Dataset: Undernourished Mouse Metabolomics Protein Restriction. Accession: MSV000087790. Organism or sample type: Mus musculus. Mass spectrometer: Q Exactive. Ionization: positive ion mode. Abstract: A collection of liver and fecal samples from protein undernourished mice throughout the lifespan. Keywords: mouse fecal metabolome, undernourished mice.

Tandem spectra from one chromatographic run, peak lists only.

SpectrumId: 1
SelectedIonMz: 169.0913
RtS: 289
x: [53.0405, 67.0564, 79.0565, 81.0722, 95.0884, 109.0681, 109.1046, 111.0474, 123.0840, 127.0790, 133.1072, 141.1424, 151.0801, 169.0908]
intensity: [4, 6, 14, 55, 8, 100, 8, 25, 54, 11, 5, 6, 5, 14]

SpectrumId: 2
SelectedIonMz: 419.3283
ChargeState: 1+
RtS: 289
x: [56.0724, 57.0718, 71.0877, 81.0724, 85.1036, 101.0348, 127.1519, 149.0277, 158.1648, 167.0385, 241.8746, 274.2812, 387.3934, 407.7005]
intensity: [4, 47, 100, 6, 55, 5, 7, 75, 6, 5, 6, 5, 5, 5]

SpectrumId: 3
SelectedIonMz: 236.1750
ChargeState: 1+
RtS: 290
x: [55.9537, 56.0514, 59.9033, 86.0989, 87.1025, 104.0737, 105.0761, 107.0556, 133.1084, 135.0866, 171.1257, 236.1727]
intensity: [5, 39, 5, 39, 21, 100, 18, 7, 18, 8, 16, 45]

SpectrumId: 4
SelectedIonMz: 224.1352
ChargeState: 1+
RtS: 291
x: [53.0405, 58.0671, 60.0828, 72.9392, 77.0407, 79.0566, 91.0569, 93.0727, 95.0518, 103.0572, 105.0475, 113.9669, 119.0526, 121.0684, 126.0251, 141.9630, 143.0404, 155.9795, 156.9871, 159.9743, 165.0595, 200.9776, 224.1347]
intensity: [3, 14, 8, 2, 2, 22, 19, 67, 6, 3, 4, 5, 8, 28, 2, 3, 2, 2, 2, 2, 35, 2, 100]

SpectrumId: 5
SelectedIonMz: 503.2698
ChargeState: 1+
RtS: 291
x: [94.0679, 107.0523, 120.0842, 136.0800, 138.0955, 154.0909, 166.0913, 200.1126, 212.1132, 254.1248, 257.1125, 260.1356, 272.1359, 366.1803, 397.2247, 503.2697]
intensity: [4, 32, 3, 3, 38, 9, 3, 3, 4, 8, 3, 8, 100, 41, 5, 12]

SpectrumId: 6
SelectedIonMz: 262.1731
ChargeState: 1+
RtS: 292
x: [55.0197, 55.0561, 57.0354, 67.0564, 68.9862, 79.0564, 81.0722, 83.0516, 83.0882, 93.0727, 95.0884, 97.0675, 99.0835, 101.0623, 107.0889, 109.1044, 111.0474, 111.0769, 111.0837, 113.0630, 121.1047, 127.0790, 131.0890, 135.1208, 145.1057, 149.1005, 153.1319, 163.1164, 173.1012, 181.1279, 191.1124, 200.2079, 209.1231, 225.0350, 227.1344]
intensity: [5, 4, 8, 10, 2, 4, 9, 17, 3, 9, 6, 5, 15, 3, 9, 15, 42, 2, 16, 6, 9, 12, 4, 10, 7, 4, 13, 26, 7, 33, 42, 3, 25, 3, 100]

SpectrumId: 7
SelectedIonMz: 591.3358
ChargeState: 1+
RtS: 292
x: [136.0798, 164.0753, 180.1072, 211.1292, 225.1448, 283.1511, 285.1694, 343.1751, 344.1827, 466.2479, 467.2560, 591.3349]
intensity: [19, 17, 4, 7, 7, 4, 2, 100, 5, 7, 6, 40]

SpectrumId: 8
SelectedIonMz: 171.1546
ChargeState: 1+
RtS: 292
x: [51.0666, 55.0561, 72.0465, 83.0880, 89.0735, 89.9425, 93.0728, 100.1150, 107.0885, 107.9541, 110.0395, 111.0838, 113.0623, 125.0997, 130.9702, 148.9815, 171.1542]
intensity: [3, 27, 100, 35, 92, 9, 9, 4, 6, 6, 4, 13, 4, 9, 15, 17, 97]

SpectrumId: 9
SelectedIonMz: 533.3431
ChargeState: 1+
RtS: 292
x: [55.0561, 81.0721, 83.0882, 85.0676, 91.0566, 93.0725, 95.0881, 105.0729, 107.0886, 109.1048, 119.0891, 121.1047, 126.0257, 131.0894, 133.1057, 145.1053, 147.1212, 157.1066, 159.1216, 161.1370, 171.1218, 173.1372, 183.1232, 185.1378, 199.1531, 208.0697, 209.1387, 211.1551, 213.1693, 255.9549, 319.2510, 337.2626, 461.2688, 462.2812, 480.2913, 498.3065]
intensity: [6, 11, 6, 7, 11, 12, 10, 16, 14, 6, 10, 10, 85, 6, 8, 9, 15, 6, 21, 15, 7, 10, 9, 11, 11, 14, 12, 6, 10, 5, 14, 22, 7, 100, 51, 8]

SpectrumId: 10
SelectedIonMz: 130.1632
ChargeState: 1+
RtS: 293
x: [57.0718, 71.9313, 74.0259, 74.0297, 74.0987, 78.0012, 84.0467, 84.0833, 85.0674, 86.0989, 87.0067, 88.1147, 89.9430, 113.9676, 130.1629]
intensity: [6, 2, 17, 3, 10, 3, 3, 5, 2, 3, 16, 51, 2, 3, 100]

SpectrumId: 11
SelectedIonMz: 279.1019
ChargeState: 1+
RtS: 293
x: [57.0718, 74.0045, 77.0411, 133.1052, 149.0277, 173.0568, 201.0523, 219.0631, 279.1014]
intensity: [3, 2, 2, 2, 48, 4, 31, 39, 100]

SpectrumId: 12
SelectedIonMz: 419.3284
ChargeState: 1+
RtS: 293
x: [57.0718, 71.0877, 81.0722, 85.1036, 86.0781, 95.9827, 127.1525, 149.0278, 332.2242]
intensity: [65, 100, 10, 63, 6, 5, 10, 92, 7]

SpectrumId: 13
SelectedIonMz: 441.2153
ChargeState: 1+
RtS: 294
x: [72.0830, 89.0412, 117.0369, 145.0327, 149.0641, 177.0599, 248.1337, 265.1624, 291.1424, 441.2140]
intensity: [3, 4, 19, 47, 6, 100, 2, 32, 3, 7]

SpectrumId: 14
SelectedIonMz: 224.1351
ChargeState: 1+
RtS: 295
x: [53.0404, 56.9442, 58.0670, 60.0829, 77.0409, 79.0565, 91.0569, 93.0727, 95.0519, 97.9721, 103.0570, 105.0478, 113.9670, 119.0527, 121.0684, 141.9623, 155.9800, 159.9739, 165.0596, 177.9616, 200.9790, 224.1347]
intensity: [2, 2, 12, 10, 2, 24, 20, 69, 4, 2, 3, 3, 6, 9, 22, 2, 4, 3, 40, 2, 2, 100]

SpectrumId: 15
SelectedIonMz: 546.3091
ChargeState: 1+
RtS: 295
x: [55.0562, 69.0717, 81.0723, 83.0516, 93.0726, 95.0885, 107.0887, 150.0820, 174.0827, 175.0665, 175.0901, 192.0939, 200.0993, 201.1063, 202.1149, 216.1310, 284.1949, 302.2064, 546.3080]
intensity: [6, 2, 2, 6, 4, 2, 3, 19, 48, 4, 3, 26, 4, 2, 2, 2, 17, 100, 82]

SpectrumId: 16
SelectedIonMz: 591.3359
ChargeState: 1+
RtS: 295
x: [136.0798, 164.0755, 180.1073, 211.1293, 225.1452, 269.1367, 283.1526, 343.1750, 466.2478, 467.2554, 591.3347]
intensity: [17, 18, 4, 8, 7, 3, 4, 100, 5, 3, 39]

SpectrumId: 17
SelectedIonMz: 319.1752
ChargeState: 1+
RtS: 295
x: [55.0561, 67.0561, 77.0969, 83.9093, 93.0726, 106.0684, 107.0760, 120.0842, 124.0794, 129.0085, 132.0846, 134.0640, 135.0721, 136.0798, 148.0800, 149.0879, 166.0912, 176.0766, 194.0868, 273.1672, 291.1795, 301.1633, 319.1743]
intensity: [2, 2, 2, 2, 5, 15, 3, 5, 10, 2, 5, 14, 4, 3, 100, 3, 89, 8, 53, 30, 4, 23, 7]

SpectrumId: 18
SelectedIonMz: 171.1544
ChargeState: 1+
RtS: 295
x: [55.0561, 60.0924, 66.9873, 69.0721, 72.0465, 79.0567, 83.0880, 89.0736, 89.9425, 93.0727, 107.0888, 107.9535, 111.0479, 111.0837, 125.0999, 130.9702, 148.9813, 153.0960, 171.1542]
intensity: [24, 3, 3, 5, 100, 4, 42, 97, 13, 10, 7, 8, 4, 16, 11, 12, 17, 7, 97]

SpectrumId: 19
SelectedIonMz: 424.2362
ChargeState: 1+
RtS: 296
x: [86.0990, 95.0881, 97.0678, 107.0523, 110.0747, 130.0691, 144.0850, 146.0649, 170.0651, 188.0763, 200.0763, 205.1032, 222.0986, 234.0984, 236.1138, 244.0993, 248.1134, 294.1213, 311.1484, 318.1909, 378.2281, 424.2346]
intensity: [46, 5, 5, 27, 6, 100, 8, 6, 6, 20, 6, 6, 12, 28, 45, 5, 8, 58, 59, 13, 7, 24]

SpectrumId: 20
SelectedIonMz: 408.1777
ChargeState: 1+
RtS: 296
x: [69.0356, 95.0521, 97.0312, 97.0679, 105.0367, 107.0523, 123.0476, 127.0427, 231.0724, 249.0825, 267.0940]
intensity: [8, 2, 3, 2, 100, 33, 2, 8, 3, 4, 25]

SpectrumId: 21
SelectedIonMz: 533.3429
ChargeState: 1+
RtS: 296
x: [67.0564, 81.0721, 85.0673, 91.0568, 93.0726, 95.0884, 105.0731, 107.0888, 108.0146, 109.1046, 119.0890, 121.1049, 123.1204, 126.0257, 131.0891, 133.1052, 145.1055, 147.1212, 149.1370, 157.1059, 159.1211, 161.1381, 175.1167, 185.1376, 199.1532, 201.1694, 208.0698, 209.1391, 213.1694, 227.1493, 319.2515, 337.2614, 355.2715, 462.2805, 480.2911, 498.2963]
intensity: [6, 9, 9, 6, 7, 7, 14, 10, 9, 5, 12, 9, 6, 100, 9, 17, 10, 9, 6, 8, 17, 9, 9, 9, 8, 5, 8, 6, 7, 6, 13, 19, 6, 72, 69, 5]

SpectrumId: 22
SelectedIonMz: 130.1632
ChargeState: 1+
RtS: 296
x: [57.0718, 58.9828, 70.0676, 71.9314, 74.0259, 74.0986, 78.0011, 84.0470, 84.0832, 86.0989, 87.0066, 88.1147, 89.9427, 96.0124, 113.9671, 130.1630]
intensity: [9, 1, 2, 2, 15, 9, 3, 2, 5, 2, 22, 45, 2, 2, 5, 100]

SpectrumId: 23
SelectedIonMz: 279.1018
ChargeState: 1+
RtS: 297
x: [57.0716, 82.0066, 95.8645, 121.0319, 124.0909, 134.9205, 149.0278, 173.0570, 201.0520, 204.0498, 219.0635, 229.2628, 279.1015]
intensity: [2, 2, 2, 3, 2, 2, 51, 7, 29, 3, 40, 2, 100]

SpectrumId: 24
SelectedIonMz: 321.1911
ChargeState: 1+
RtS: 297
x: [55.0562, 83.0880, 90.9889, 107.0881, 108.0840, 109.0673, 122.0998, 126.0951, 136.0797, 150.0958, 168.1071, 178.0915, 196.1027, 211.7776, 233.1707, 261.1669, 275.1837, 293.1943, 303.1790, 321.1905]
intensity: [28, 48, 3, 4, 100, 5, 5, 34, 47, 95, 71, 45, 35, 5, 5, 5, 35, 16, 54, 19]

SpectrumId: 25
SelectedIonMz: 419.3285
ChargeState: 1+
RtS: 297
x: [55.0562, 57.0718, 71.0876, 85.1037, 123.0841, 127.1518, 149.0279, 250.0055]
intensity: [5, 44, 100, 50, 5, 12, 76, 6]

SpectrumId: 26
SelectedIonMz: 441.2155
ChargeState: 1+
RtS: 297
x: [71.0715, 80.9267, 89.0411, 102.0954, 112.8964, 117.0369, 145.0327, 149.0642, 163.0428, 177.0599, 192.0274, 248.1358, 265.1626, 441.2104]
intensity: [3, 3, 5, 3, 3, 14, 53, 8, 3, 100, 3, 5, 27, 8]

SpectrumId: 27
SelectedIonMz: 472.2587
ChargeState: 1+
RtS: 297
x: [86.0990, 108.0477, 120.0844, 121.0921, 124.0793, 138.0958, 168.0707, 180.1073, 303.1792, 347.1702, 472.2587]
intensity: [3, 6, 4, 3, 12, 7, 6, 100, 24, 26, 8]

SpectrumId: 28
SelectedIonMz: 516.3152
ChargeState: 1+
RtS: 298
x: [55.0562, 67.0563, 81.0722, 85.0672, 91.0570, 93.0727, 95.0883, 105.0730, 107.0887, 108.0145, 109.1045, 119.0892, 121.1049, 123.1206, 126.0257, 131.0898, 133.1052, 145.1053, 147.1212, 149.1376, 157.1059, 159.1216, 161.1373, 171.1217, 175.1171, 185.1380, 199.1537, 208.0703, 209.1382, 213.1701, 319.2518, 337.2625, 355.2723, 462.2811, 480.2923, 498.3011]
intensity: [5, 7, 13, 6, 7, 8, 11, 14, 10, 9, 6, 10, 8, 4, 100, 7, 10, 9, 14, 5, 8, 18, 14, 5, 4, 9, 6, 10, 6, 6, 12, 30, 10, 48, 37, 6]

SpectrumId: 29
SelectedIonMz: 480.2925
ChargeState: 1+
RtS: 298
x: [55.0562, 65.9634, 67.0563, 69.0721, 81.0723, 93.0729, 95.0884, 97.0674, 105.0731, 107.0885, 108.0145, 113.0633, 117.0732, 119.0891, 121.1049, 126.0257, 131.0895, 133.1048, 137.0994, 145.1053, 147.1207, 157.1059, 159.1216, 161.1373, 166.0970, 173.1383, 185.1380, 199.1535, 208.0701, 227.1495, 319.2533, 337.2607, 355.2705, 462.2824, 480.2917]
intensity: [8, 6, 7, 5, 14, 8, 11, 6, 16, 9, 8, 5, 6, 11, 9, 100, 9, 13, 7, 9, 6, 8, 13, 10, 5, 8, 14, 7, 9, 5, 11, 28, 7, 35, 27]

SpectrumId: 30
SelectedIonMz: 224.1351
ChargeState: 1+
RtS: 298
x: [53.0404, 56.9441, 58.0670, 60.0828, 77.0409, 79.0566, 89.0623, 91.0570, 93.0727, 95.0519, 97.9715, 102.9523, 103.0573, 105.0477, 113.9671, 119.0530, 121.0684, 141.9629, 153.9642, 155.9789, 159.9738, 165.0596, 182.0104, 200.9778, 206.9233, 214.7739, 224.1347]
intensity: [2, 2, 14, 8, 3, 23, 2, 19, 69, 3, 1, 2, 2, 3, 5, 8, 21, 4, 2, 2, 3, 42, 2, 3, 1, 1, 100]
